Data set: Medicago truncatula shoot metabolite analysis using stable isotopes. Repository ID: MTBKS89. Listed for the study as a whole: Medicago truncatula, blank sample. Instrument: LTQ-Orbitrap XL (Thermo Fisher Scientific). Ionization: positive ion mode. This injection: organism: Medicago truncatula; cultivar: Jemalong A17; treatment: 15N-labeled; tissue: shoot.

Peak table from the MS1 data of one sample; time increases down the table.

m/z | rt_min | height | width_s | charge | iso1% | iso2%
975.482 | 25.94 | 1.5e5 | 9 | - | - | -
471.171 | 25.94 | 1.3e5 | 11 | - | - | -
457.332 | 25.94 | 1.2e5 | 9 | - | - | -
357.155 | 25.97 | 7.0e5 | 9 | 1 | 23 | -
580.247 | 25.97 | 6.4e5 | 11 | 2 | 54 | -
420.223 | 25.97 | 4.2e5 | 9 | 1 | 19 | -
474.234 | 25.97 | 3.7e5 | 11 | 1 | 21 | -
271.154 | 25.97 | 3.4e5 | 9 | 1 | 13 | -
253.144 | 25.97 | 3.1e5 | 9 | - | - | -
1143.521 | 25.97 | 2.7e5 | 11 | - | - | -
486.255 | 25.97 | 2.7e5 | 9 | - | - | -
650.270 | 25.97 | 2.5e5 | 9 | 2 | 48 | -
235.133 | 25.97 | 2.2e5 | 9 | - | - | -
550.270 | 25.97 | 2.1e5 | 9 | - | - | -
337.155 | 25.97 | 2.0e5 | 9 | - | - | -
439.197 | 25.97 | 1.9e5 | 11 | - | - | -
207.060 | 25.97 | 1.7e5 | 9 | 2 | 17 | -
491.211 | 25.97 | 1.5e5 | 9 | - | - | -
469.229 | 25.97 | 1.3e5 | 9 | - | - | -
436.218 | 26.01 | 6.6e5 | 9 | 1 | 19 | -
479.189 | 26.01 | 3.6e5 | 11 | 1 | 22 | -
191.143 | 26.01 | 3.3e5 | 9 | - | - | -
441.174 | 26.01 | 2.0e5 | 15 | - | - | -
249.061 | 26.01 | 1.8e5 | 11 | - | - | -
419.192 | 26.01 | 1.5e5 | 11 | - | - | -
223.133 | 26.01 | 1.4e5 | 11 | - | - | -
299.092 | 26.01 | 1.3e5 | 7 | - | - | -
461.145 | 26.01 | 1.2e5 | 9 | - | - | -
153.128 | 26.01 | 1.1e5 | 11 | - | - | -
971.450 | 26.05 | 2.5e5 | 11 | 1 | 51 | -
1127.490 | 26.09 | 6.4e5 | 9 | 1 | 57 | 19
476.250 | 26.09 | 4.8e5 | 9 | 1 | 21 | -
827.407 | 26.09 | 3.9e5 | 9 | 1 | 44 | -
677.354 | 26.09 | 3.7e5 | 9 | 1 | 40 | -
417.130 | 26.09 | 3.7e5 | 9 | - | - | -
459.223 | 26.09 | 3.5e5 | 11 | 1 | 25 | -
592.744 | 26.09 | 3.4e5 | 9 | 2 | 58 | -
418.127 | 26.09 | 3.3e5 | 9 | - | - | -
631.349 | 26.09 | 2.4e5 | 9 | 1 | 42 | -
481.205 | 26.09 | 1.8e5 | 9 | - | - | -
1150.564 | 26.09 | 1.8e5 | 14 | 1 | 44 | -
649.359 | 26.09 | 1.7e5 | 9 | - | - | -
124.726 | 26.09 | 1.4e5 | 9 | - | - | -
175.148 | 26.09 | 1.3e5 | 14 | - | - | -
224.081 | 26.12 | 5.6e5 | 9 | - | - | -
519.114 | 26.12 | 4.3e5 | 9 | 1 | 26 | -
454.265 | 26.12 | 4.1e5 | 9 | - | - | -
776.331 | 26.12 | 1.3e5 | 9 | - | - | -
1149.534 | 26.16 | 3.1e5 | 7 | - | - | -
517.098 | 26.16 | 1.6e5 | 9 | - | - | -
975.517 | 26.16 | 1.4e5 | 14 | - | - | -
1166.561 | 26.16 | 1.3e5 | 9 | 1 | 55 | -
517.265 | 26.16 | 1.2e5 | 9 | - | - | -
825.428 | 26.16 | 1.1e5 | 7 | - | - | -
1117.492 | 26.20 | 1.1e5 | 7 | 2 | 92 | -
681.385 | 26.24 | 3.7e5 | 12 | 1 | 41 | -
441.161 | 26.24 | 2.9e5 | 12 | - | - | -
106.721 | 26.24 | 2.0e5 | 12 | - | - | -
977.497 | 26.24 | 1.6e5 | 10 | 1 | 59 | -
411.150 | 26.24 | 1.2e5 | 12 | - | - | -
1092.031 | 26.24 | 1.2e5 | 10 | - | - | -
121.281 | 26.28 | 6.4e5 | 14 | - | - | -
1136.586 | 26.28 | 5.4e5 | 12 | 1 | 53 | 18
1110.502 | 26.28 | 4.9e5 | 14 | 2 | 142 | -
106.610 | 26.28 | 3.9e5 | 12 | - | - | -
121.393 | 26.28 | 3.7e5 | 14 | - | - | -
945.470 | 26.28 | 3.5e5 | 12 | 1 | 52 | -
123.173 | 26.28 | 3.3e5 | 14 | - | - | -
611.365 | 26.28 | 2.8e5 | 21 | 1 | 26 | -
573.203 | 26.28 | 2.7e5 | 12 | 1 | 25 | -
652.378 | 26.28 | 2.2e5 | 14 | - | - | -
279.108 | 26.28 | 2.2e5 | 14 | - | - | -
605.369 | 26.28 | 1.8e5 | 12 | 1 | 34 | -
123.285 | 26.28 | 1.8e5 | 12 | - | - | -
1073.518 | 26.28 | 1.1e5 | 17 | 1 | 54 | -
121.504 | 26.28 | 1.1e5 | 10 | - | - | -
1175.481 | 26.32 | 1.2e5 | 14 | 1 | 53 | -
469.229 | 26.36 | 5.1e5 | 12 | 1 | 21 | -
486.255 | 26.36 | 3.9e5 | 10 | 1 | 23 | -
491.211 | 26.36 | 2.1e5 | 10 | - | - | -
457.207 | 26.36 | 1.9e5 | 12 | - | - | -
442.265 | 26.36 | 1.4e5 | 10 | - | - | -
558.268 | 26.36 | 1.2e5 | 10 | 2 | 75 | -
841.423 | 26.40 | 6.9e5 | 10 | 1 | 45 | -
995.447 | 26.40 | 4.5e5 | 10 | 1 | 53 | -
506.210 | 26.40 | 3.6e5 | 10 | 2 | 53 | -
677.354 | 26.40 | 3.0e5 | 10 | 1 | 43 | -
526.723 | 26.40 | 2.3e5 | 10 | 2 | 67 | -
827.407 | 26.40 | 2.1e5 | 10 | 1 | 55 | -
631.349 | 26.40 | 1.8e5 | 10 | 1 | 40 | -
1051.972 | 26.40 | 1.2e5 | 10 | - | - | -
624.230 | 26.44 | 3.6e5 | 12 | 1 | 35 | -
607.203 | 26.44 | 2.0e5 | 12 | - | - | -
440.213 | 26.44 | 1.6e5 | 10 | - | - | -
606.349 | 26.44 | 1.6e5 | 10 | - | - | -
305.248 | 26.44 | 1.3e5 | 10 | - | - | -
445.169 | 26.44 | 1.3e5 | 10 | - | - | -
629.185 | 26.44 | 1.2e5 | 10 | - | - | -
1105.544 | 26.48 | 3.9e5 | 10 | 1 | 56 | 23
975.518 | 26.48 | 1.9e5 | 10 | - | - | -
359.149 | 26.48 | 1.3e5 | 12 | - | - | -
651.259 | 26.48 | 1.3e5 | 12 | 1 | 45 | -
674.297 | 26.48 | 1.2e5 | 10 | 2 | 59 | -
106.610 | 26.52 | 6.8e5 | 9 | - | - | -
499.220 | 26.56 | 6.9e5 | 12 | 2 | 57 | -
163.133 | 26.56 | 5.9e5 | 14 | 1 | 11 | -
519.733 | 26.56 | 5.5e5 | 12 | 2 | 62 | -
455.316 | 26.56 | 5.5e5 | 9 | 1 | 29 | -
1043.438 | 26.56 | 5.1e5 | 12 | 1 | 49 | 17
441.161 | 26.56 | 3.8e5 | 9 | 1 | 15 | -
978.459 | 26.56 | 3.8e5 | 9 | 2 | 138 | -
540.247 | 26.56 | 3.6e5 | 12 | 2 | 63 | -
106.721 | 26.56 | 3.5e5 | 9 | - | - | -
1004.544 | 26.56 | 2.8e5 | 9 | 1 | 51 | 19
941.476 | 26.56 | 2.4e5 | 12 | 1 | 53 | -
108.502 | 26.56 | 2.0e5 | 12 | - | - | -
647.380 | 26.56 | 1.7e5 | 12 | 1 | 39 | -
605.369 | 26.56 | 1.7e5 | 9 | 1 | 39 | -
663.375 | 26.56 | 1.6e5 | 12 | 1 | 33 | -
619.385 | 26.56 | 1.4e5 | 9 | - | - | -
829.183 | 26.56 | 1.3e5 | 14 | 1 | 52 | -
107.070 | 26.56 | 1.1e5 | 14 | - | - | -
992.416 | 26.60 | 4.3e5 | 12 | 1 | 53 | 16
1001.460 | 26.64 | 3.7e5 | 9 | 1 | 49 | -
1018.487 | 26.64 | 1.3e5 | 9 | - | - | -
609.349 | 26.68 | 4.6e5 | 31 | 1 | 31 | -
989.498 | 26.68 | 1.7e5 | 7 | - | - | -
551.213 | 26.71 | 3.2e5 | 9 | 1 | 28 | -
563.140 | 26.71 | 3.0e5 | 9 | 1 | 30 | -
606.349 | 26.71 | 2.0e5 | 12 | 1 | 29 | -
571.312 | 26.71 | 1.3e5 | 12 | 1 | 34 | -
485.312 | 26.71 | 1.2e5 | 9 | - | - | -
611.305 | 26.71 | 1.2e5 | 12 | 1 | 33 | -
631.297 | 26.71 | 1.1e5 | 12 | - | - | -
1009.463 | 26.79 | 5.2e5 | 10 | 1 | 54 | 18
109.720 | 26.79 | 2.2e5 | 10 | - | - | -
767.386 | 26.79 | 2.0e5 | 16 | - | - | -
522.291 | 26.79 | 1.9e5 | 10 | 1 | 25 | -
1194.555 | 26.79 | 1.2e5 | 19 | 1 | 66 | 23
1032.539 | 26.79 | 1.1e5 | 10 | - | - | -
527.247 | 26.79 | 1.1e5 | 10 | - | - | -
711.281 | 26.83 | 5.9e5 | 10 | 2 | 61 | -
1251.566 | 26.83 | 3.5e5 | 10 | 1 | 55 | 21
565.229 | 26.83 | 3.0e5 | 10 | - | - | -
1383.608 | 26.83 | 2.6e5 | 10 | 1 | 70 | -
1400.635 | 26.83 | 2.5e5 | 10 | 1 | 77 | -
582.255 | 26.83 | 2.4e5 | 10 | - | - | -
1119.523 | 26.83 | 2.2e5 | 10 | 1 | 54 | -
484.239 | 26.83 | 2.2e5 | 12 | - | - | -
413.181 | 26.83 | 1.5e5 | 21 | 1 | 24 | -
975.517 | 26.83 | 1.4e5 | 10 | - | - | -
489.195 | 26.83 | 1.4e5 | 12 | - | - | -
829.459 | 26.87 | 1.3e5 | 12 | - | - | -
663.267 | 26.87 | 1.3e5 | 12 | - | - | -
667.254 | 26.87 | 1.3e5 | 12 | 1 | 42 | -
483.148 | 26.91 | 6.4e5 | 9 | 1 | 19 | -
250.060 | 26.91 | 2.9e5 | 9 | - | - | -
443.155 | 26.91 | 2.0e5 | 9 | - | - | -
704.291 | 26.91 | 2.0e5 | 9 | 2 | 59 | -
125.986 | 26.91 | 1.6e5 | 96 | - | - | -
929.439 | 26.91 | 1.5e5 | 9 | 1 | 59 | -
339.144 | 26.91 | 1.3e5 | 9 | - | - | -
946.465 | 26.91 | 1.3e5 | 9 | - | - | -
1369.629 | 26.91 | 1.2e5 | 7 | 1 | 58 | -
302.196 | 26.91 | 1.1e5 | 30 | 1 | 18 | -
664.376 | 26.95 | 4.6e5 | 9 | 1 | 31 | -
707.183 | 26.95 | 3.1e5 | 11 | 1 | 30 | -
1237.586 | 26.95 | 3.1e5 | 11 | 1 | 62 | 27
167.013 | 26.95 | 2.5e5 | 96 | - | - | -
669.331 | 26.95 | 2.0e5 | 9 | - | - | -
638.271 | 26.95 | 1.4e5 | 11 | 2 | 50 | -
792.402 | 26.95 | 1.4e5 | 9 | - | - | -
647.349 | 26.95 | 1.3e5 | 9 | - | - | -
1254.613 | 26.95 | 1.2e5 | 9 | 1 | 65 | -
383.228 | 26.99 | 1.7e5 | 11 | - | - | -
651.259 | 27.02 | 4.8e5 | 11 | 1 | 42 | -
524.204 | 27.02 | 3.8e5 | 10 | - | - | -
650.263 | 27.02 | 3.6e5 | 8 | - | - | -
527.195 | 27.02 | 3.2e5 | 10 | 1 | 27 | -
647.272 | 27.02 | 3.1e5 | 11 | 1 | 20 | 62
648.268 | 27.02 | 2.3e5 | 8 | - | - | -
525.201 | 27.06 | 2.3e5 | 10 | - | - | -
526.198 | 27.06 | 2.1e5 | 10 | - | - | -
465.234 | 27.06 | 1.9e5 | 12 | 1 | 20 | -
231.050 | 27.09 | 6.8e5 | 10 | 1 | 10 | -
521.192 | 27.09 | 6.1e5 | 10 | 1 | 21 | -
987.464 | 27.09 | 5.4e5 | 8 | - | - | -
502.218 | 27.09 | 5.1e5 | 8 | 2 | 46 | -
127.039 | 27.09 | 3.1e5 | 10 | - | - | -
105.018 | 27.09 | 2.8e5 | 10 | - | - | -
232.078 | 27.09 | 2.4e5 | 10 | 2 | 19 | -
303.108 | 27.09 | 2.2e5 | 8 | - | - | -
111.117 | 27.09 | 2.2e5 | 10 | - | - | -
129.128 | 27.09 | 2.1e5 | 8 | - | - | -
321.118 | 27.09 | 1.6e5 | 8 | - | - | -
210.047 | 27.09 | 1.4e5 | 10 | - | - | -
203.057 | 27.09 | 1.3e5 | 8 | - | - | -
395.192 | 27.09 | 1.2e5 | 8 | - | - | -
527.207 | 27.09 | 1.1e5 | 10 | 1 | 19 | -
683.401 | 27.12 | 2.7e5 | 8 | 1 | 41 | -
767.386 | 27.12 | 2.3e5 | 10 | 1 | 43 | -
700.428 | 27.12 | 1.7e5 | 10 | 1 | 40 | -
1062.513 | 27.12 | 1.3e5 | 10 | 1 | 59 | -
521.348 | 27.12 | 1.1e5 | 10 | - | - | -
620.256 | 27.12 | 1.1e5 | 10 | 1 | 28 | -
356.228 | 27.15 | 2.4e5 | 8 | - | - | -
572.249 | 27.15 | 2.4e5 | 8 | 2 | 47 | -
602.266 | 27.15 | 2.1e5 | 8 | - | - | -
361.184 | 27.15 | 2.0e5 | 8 | - | - | -
1127.526 | 27.15 | 1.4e5 | 8 | 1 | 60 | -
231.153 | 27.15 | 1.4e5 | 10 | - | - | -
695.365 | 27.19 | 1.3e5 | 8 | - | - | -
1070.524 | 27.19 | 1.2e5 | 10 | 1 | 41 | -
108.391 | 27.22 | 1.4e5 | 8 | - | - | -
997.499 | 27.22 | 1.3e5 | 8 | 1 | 48 | -
1133.539 | 27.22 | 1.3e5 | 16 | 1 | 54 | 22
571.260 | 27.25 | 6.1e5 | 9 | 1 | 26 | -
616.318 | 27.25 | 5.6e5 | 7 | 1 | 31 | -
351.129 | 27.25 | 4.9e5 | 11 | 1 | 14 | -
305.107 | 27.25 | 4.3e5 | 11 | 2 | 25 | -
461.200 | 27.25 | 3.7e5 | 9 | 1 | 19 | -
369.140 | 27.25 | 3.7e5 | 9 | 1 | 17 | -
609.207 | 27.25 | 3.4e5 | 9 | 1 | 31 | -
395.119 | 27.25 | 3.1e5 | 7 | 1 | 17 | -
590.234 | 27.25 | 2.8e5 | 7 | 2 | 63 | -
177.149 | 27.25 | 2.7e5 | 13 | 1 | 9 | -
425.202 | 27.25 | 2.5e5 | 9 | 1 | 25 | -
1141.514 | 27.25 | 2.3e5 | 7 | 1 | 51 | 20
1251.566 | 27.25 | 2.0e5 | 7 | 1 | 66 | 24
247.045 | 27.25 | 1.9e5 | 9 | - | - | -
317.123 | 27.25 | 1.6e5 | 9 | - | - | -
525.304 | 27.25 | 1.5e5 | 9 | 1 | 34 | -
1268.592 | 27.25 | 1.5e5 | 9 | 1 | 68 | -
276.086 | 27.25 | 1.5e5 | 9 | 2 | 35 | -
548.380 | 27.25 | 1.5e5 | 9 | 1 | 32 | -
333.118 | 27.25 | 1.5e5 | 9 | - | - | -
1163.496 | 27.25 | 1.4e5 | 7 | - | - | -
201.040 | 27.25 | 1.4e5 | 9 | - | - | -
520.349 | 27.25 | 1.3e5 | 9 | - | - | -
645.260 | 27.25 | 1.3e5 | 7 | 2 | 60 | -
1131.523 | 27.25 | 1.3e5 | 9 | 1 | 63 | -
335.134 | 27.25 | 1.3e5 | 9 | - | - | -
568.203 | 27.25 | 1.2e5 | 9 | - | - | -
268.575 | 27.25 | 1.2e5 | 9 | 2 | 29 | -
484.276 | 27.25 | 1.2e5 | 9 | - | - | -
377.108 | 27.25 | 1.1e5 | 7 | - | - | -
1148.550 | 27.25 | 1.1e5 | 7 | 1 | 58 | -
587.138 | 27.28 | 4.2e5 | 7 | 1 | 32 | -
323.258 | 27.28 | 2.2e5 | 11 | 1 | 21 | -
305.248 | 27.28 | 2.0e5 | 11 | 1 | 16 | -
606.349 | 27.28 | 1.9e5 | 11 | - | - | -
456.245 | 27.28 | 1.6e5 | 9 | - | - | -
302.055 | 27.28 | 1.3e5 | 9 | - | - | -
611.305 | 27.28 | 1.1e5 | 14 | - | - | -
769.162 | 27.31 | 4.2e5 | 9 | 1 | 40 | 11
516.302 | 27.35 | 5.2e5 | 8 | 1 | 26 | -
501.322 | 27.35 | 5.1e5 | 8 | 1 | 31 | -
663.375 | 27.35 | 4.3e5 | 8 | 1 | 39 | -
680.401 | 27.35 | 2.9e5 | 8 | 1 | 35 | -
589.322 | 27.35 | 1.4e5 | 12 | 1 | 34 | -
579.227 | 27.38 | 4.8e5 | 9 | 1 | 27 | -
207.159 | 27.38 | 3.9e5 | 10 | 1 | 9 | -
1237.586 | 27.38 | 3.2e5 | 11 | - | - | -
224.186 | 27.38 | 1.9e5 | 10 | - | - | -
298.099 | 27.38 | 1.5e5 | 9 | - | - | -
602.303 | 27.38 | 1.2e5 | 9 | - | - | -
563.140 | 27.38 | 1.1e5 | 11 | - | - | -
457.332 | 27.42 | 7.1e5 | 11 | 1 | 30 | -
825.428 | 27.42 | 7.0e5 | 11 | 1 | 46 | 8
1243.537 | 27.42 | 6.5e5 | 11 | 1 | 63 | 24
1119.523 | 27.42 | 6.0e5 | 9 | 1 | 58 | 19
1136.550 | 27.42 | 4.7e5 | 9 | 1 | 51 | 20
528.302 | 27.42 | 3.2e5 | 14 | 1 | 23 | -
811.412 | 27.42 | 2.5e5 | 11 | 1 | 41 | -
1241.031 | 27.42 | 2.2e5 | 9 | - | - | -
661.359 | 27.42 | 1.9e5 | 11 | - | - | -
579.238 | 27.42 | 1.9e5 | 9 | 2 | 62 | -
137.621 | 27.42 | 1.8e5 | 11 | - | - | -
1266.613 | 27.42 | 1.8e5 | 11 | 1 | 72 | -
1107.523 | 27.42 | 1.4e5 | 9 | 1 | 52 | -
615.354 | 27.42 | 1.4e5 | 9 | - | - | -
987.481 | 27.42 | 1.4e5 | 13 | 1 | 60 | -
781.438 | 27.42 | 1.3e5 | 14 | - | - | -
135.729 | 27.42 | 1.3e5 | 7 | - | - | -
633.364 | 27.42 | 1.2e5 | 9 | - | - | -
303.108 | 27.42 | 1.1e5 | 9 | - | - | -
650.768 | 27.45 | 2.2e5 | 11 | 2 | 75 | -
649.395 | 27.45 | 1.6e5 | 11 | 1 | 38 | -
121.057 | 27.45 | 1.3e5 | 11 | - | - | -
498.255 | 27.49 | 6.1e5 | 9 | 1 | 25 | -
463.218 | 27.49 | 3.2e5 | 9 | 1 | 22 | -
481.229 | 27.49 | 2.6e5 | 14 | 1 | 26 | -
503.211 | 27.49 | 2.2e5 | 9 | 1 | 29 | -
436.218 | 27.49 | 1.8e5 | 9 | - | - | -
299.092 | 27.49 | 1.7e5 | 12 | - | - | -
604.282 | 27.49 | 1.5e5 | 14 | - | - | -
999.445 | 27.49 | 1.4e5 | 9 | - | - | -
260.091 | 27.49 | 1.2e5 | 9 | - | - | -
1075.533 | 27.53 | 6.3e5 | 10 | 1 | 57 | 18
1224.602 | 27.53 | 5.7e5 | 10 | 1 | 65 | -
561.125 | 27.53 | 5.2e5 | 12 | 1 | 27 | -
1207.576 | 27.53 | 4.4e5 | 10 | 1 | 56 | -
623.265 | 27.53 | 4.3e5 | 10 | 2 | 60 | -
571.312 | 27.53 | 3.9e5 | 12 | 1 | 32 | -
799.172 | 27.57 | 6.3e5 | 12 | 1 | 45 | 9
428.213 | 27.57 | 3.6e5 | 10 | - | - | -
973.502 | 27.57 | 1.4e5 | 12 | - | - | -
683.286 | 27.57 | 1.4e5 | 10 | - | - | -
456.245 | 27.57 | 1.4e5 | 12 | - | - | -
433.168 | 27.57 | 1.2e5 | 10 | - | - | -
516.302 | 27.61 | 1.6e5 | 10 | - | - | -
531.114 | 27.61 | 1.4e5 | 10 | - | - | -
290.196 | 27.61 | 1.3e5 | 21 | - | - | -
1131.523 | 27.61 | 1.2e5 | 10 | 1 | 64 | -
624.360 | 27.61 | 1.1e5 | 14 | 1 | 30 | -
773.360 | 27.65 | 4.2e5 | 9 | 1 | 39 | -
607.333 | 27.65 | 4.1e5 | 12 | 1 | 33 | -
790.387 | 27.65 | 2.1e5 | 9 | 1 | 43 | -
540.266 | 27.65 | 1.4e5 | 9 | - | - | -
769.162 | 27.69 | 4.1e5 | 12 | 1 | 36 | 10
261.099 | 27.69 | 2.4e5 | 9 | 2 | 20 | -
113.096 | 27.69 | 1.8e5 | 9 | - | - | -
598.214 | 27.69 | 1.5e5 | 9 | - | - | -
335.139 | 27.73 | 4.7e5 | 9 | 1 | 21 | -
334.142 | 27.73 | 1.9e5 | 9 | - | - | -
303.113 | 27.73 | 1.7e5 | 9 | - | - | -
960.517 | 27.73 | 1.5e5 | 9 | 1 | 54 | -
333.145 | 27.73 | 1.3e5 | 12 | - | - | -
666.394 | 27.73 | 1.2e5 | 12 | - | - | -
829.459 | 27.77 | 2.7e5 | 12 | 1 | 44 | -
974.497 | 27.77 | 2.6e5 | 9 | 1 | 53 | -
1103.564 | 27.77 | 1.4e5 | 9 | - | - | -
733.350 | 27.81 | 4.8e5 | 9 | 1 | 37 | -
755.332 | 27.81 | 4.0e5 | 9 | 1 | 32 | -
1103.529 | 27.81 | 2.9e5 | 12 | 1 | 58 | 18
1120.555 | 27.81 | 2.8e5 | 12 | 1 | 61 | -
571.241 | 27.81 | 1.8e5 | 12 | 2 | 57 | -
571.297 | 27.81 | 1.7e5 | 9 | - | - | -
386.152 | 27.81 | 1.4e5 | 9 | - | - | -
971.486 | 27.81 | 1.4e5 | 9 | 1 | 44 | -
1191.581 | 27.81 | 1.3e5 | 12 | 1 | 67 | -
1252.597 | 27.81 | 1.1e5 | 7 | - | - | -
547.145 | 27.85 | 6.9e5 | 9 | 1 | 28 | -
811.412 | 27.85 | 4.1e5 | 14 | 1 | 44 | -
595.203 | 27.85 | 2.0e5 | 9 | - | - | -
1235.571 | 27.85 | 1.6e5 | 9 | 1 | 69 | -
612.230 | 27.85 | 1.6e5 | 12 | - | - | -
123.061 | 27.85 | 1.2e5 | 9 | - | - | -
661.359 | 27.89 | 3.6e5 | 17 | 1 | 38 | -
1108.487 | 27.89 | 3.5e5 | 12 | 2 | 125 | -
1134.570 | 27.89 | 3.1e5 | 12 | 1 | 59 | 20
649.395 | 27.89 | 2.8e5 | 17 | 1 | 40 | -
615.353 | 27.89 | 2.7e5 | 14 | 1 | 35 | -
122.949 | 27.89 | 2.4e5 | 12 | - | - | -
121.057 | 27.89 | 2.4e5 | 9 | - | - | -
633.364 | 27.89 | 2.0e5 | 17 | 1 | 36 | -
921.449 | 27.89 | 2.0e5 | 9 | 1 | 52 | -
121.169 | 27.89 | 1.4e5 | 9 | - | - | -
789.407 | 27.89 | 1.3e5 | 9 | 1 | 52 | -
913.480 | 27.89 | 1.2e5 | 19 | 1 | 48 | 19
635.380 | 27.89 | 1.2e5 | 14 | - | - | -
485.327 | 27.89 | 1.1e5 | 17 | - | - | -
799.172 | 27.93 | 2.8e5 | 12 | 1 | 39 | -
651.411 | 27.93 | 2.2e5 | 12 | - | - | -
863.404 | 27.97 | 3.0e5 | 9 | 1 | 39 | -
440.188 | 27.97 | 1.7e5 | 9 | 2 | 44 | -
1131.523 | 27.97 | 1.5e5 | 12 | 1 | 55 | -
589.323 | 27.97 | 1.3e5 | 35 | 1 | 29 | -
315.136 | 27.97 | 1.2e5 | 12 | - | - | -
1092.560 | 28.01 | 6.3e5 | 11 | 1 | 56 | 19
557.244 | 28.01 | 4.1e5 | 9 | 2 | 62 | -
943.491 | 28.01 | 2.9e5 | 14 | - | - | -
1097.515 | 28.01 | 1.9e5 | 9 | 1 | 62 | -
451.218 | 28.05 | 2.8e5 | 11 | - | - | -
361.150 | 28.05 | 2.2e5 | 11 | - | - | -
210.047 | 28.05 | 2.1e5 | 11 | - | - | -
709.282 | 28.05 | 1.9e5 | 9 | 1 | 43 | -
221.175 | 28.05 | 1.7e5 | 11 | - | - | -
708.287 | 28.05 | 1.5e5 | 9 | - | - | -
538.193 | 28.05 | 1.4e5 | 9 | - | - | -
254.091 | 28.05 | 1.2e5 | 11 | - | - | -
514.286 | 28.08 | 5.4e5 | 11 | 1 | 24 | -
1089.549 | 28.08 | 5.2e5 | 9 | 1 | 63 | 20
1119.560 | 28.08 | 2.8e5 | 9 | 1 | 62 | -
395.155 | 28.08 | 1.6e5 | 11 | - | - | -
606.349 | 28.12 | 7.0e5 | 11 | 1 | 30 | 4
707.183 | 28.12 | 2.9e5 | 11 | 1 | 36 | -
611.305 | 28.16 | 5.8e5 | 13 | 1 | 33 | 6
553.302 | 28.16 | 4.7e5 | 13 | 1 | 29 | -
634.380 | 28.16 | 3.6e5 | 6 | - | - | -
305.248 | 28.16 | 3.5e5 | 11 | 1 | 19 | -
323.258 | 28.16 | 1.4e5 | 11 | - | - | -
287.237 | 28.16 | 1.2e5 | 11 | 1 | 25 | -
518.726 | 28.19 | 7.2e5 | 15 | 2 | 61 | -
976.444 | 28.19 | 6.7e5 | 11 | 2 | 118 | -
633.364 | 28.19 | 6.0e5 | 13 | - | - | -
323.128 | 28.19 | 5.6e5 | 11 | 1 | 23 | -
649.395 | 28.19 | 5.4e5 | 15 | 1 | 42 | 8
781.438 | 28.19 | 4.0e5 | 17 | 1 | 44 | 11
1002.528 | 28.19 | 3.9e5 | 13 | 1 | 53 | 19
